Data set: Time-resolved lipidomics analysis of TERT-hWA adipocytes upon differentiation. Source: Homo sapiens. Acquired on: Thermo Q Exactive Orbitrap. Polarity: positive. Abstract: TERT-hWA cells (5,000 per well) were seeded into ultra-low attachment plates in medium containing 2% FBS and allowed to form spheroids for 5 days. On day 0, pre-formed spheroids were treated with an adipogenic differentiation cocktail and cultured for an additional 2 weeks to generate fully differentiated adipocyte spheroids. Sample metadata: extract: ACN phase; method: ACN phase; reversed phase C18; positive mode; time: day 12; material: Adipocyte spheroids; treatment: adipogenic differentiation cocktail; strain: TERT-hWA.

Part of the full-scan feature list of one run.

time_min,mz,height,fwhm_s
10.00,792.5509,1.4e5,19
10.00,760.4853,1.3e5,16
10.00,838.4959,1.1e5,16
10.00,796.5250,9.6e4,22
10.00,964.4486,5.8e4,11
10.00,400.2332,5.1e4,65
10.04,664.4927,1.0e5,14
10.04,762.5802,9.6e4,24
10.04,729.5923,9.6e4,16
10.04,828.4726,8.5e4,16
10.04,778.4974,8.2e4,11
10.04,777.6080,6.2e4,16
10.04,336.2019,4.7e4,317
10.04,539.4071,4.2e4,24
10.09,870.4449,1.8e5,16
10.09,744.5044,1.5e5,11
10.09,784.4864,1.1e5,14
10.09,549.4883,1.0e5,11
10.09,938.4311,9.3e4,16
10.09,792.4271,9.3e4,11
10.09,1006.4193,6.6e4,14
10.09,316.2483,6.2e4,30
10.09,517.4261,5.5e4,35
10.09,420.2601,5.0e4,273
10.09,585.4769,3.4e4,27
10.09,283.1903,3.2e4,22
10.13,303.2894,4.6e4,22
10.13,399.2505,4.1e4,24
10.18,685.5514,1.4e5,68
10.18,722.5570,1.1e5,14
10.18,378.9004,4.8e4,38
10.18,331.2231,4.2e4,19
10.18,373.1392,4.1e4,22
10.22,774.5420,7.4e4,11
10.22,304.2121,5.4e4,370
10.22,300.2534,4.9e4,35
10.22,409.2336,4.2e4,24
10.22,390.2487,4.1e4,30
10.22,313.2354,3.8e4,14
10.22,281.1362,3.4e4,14
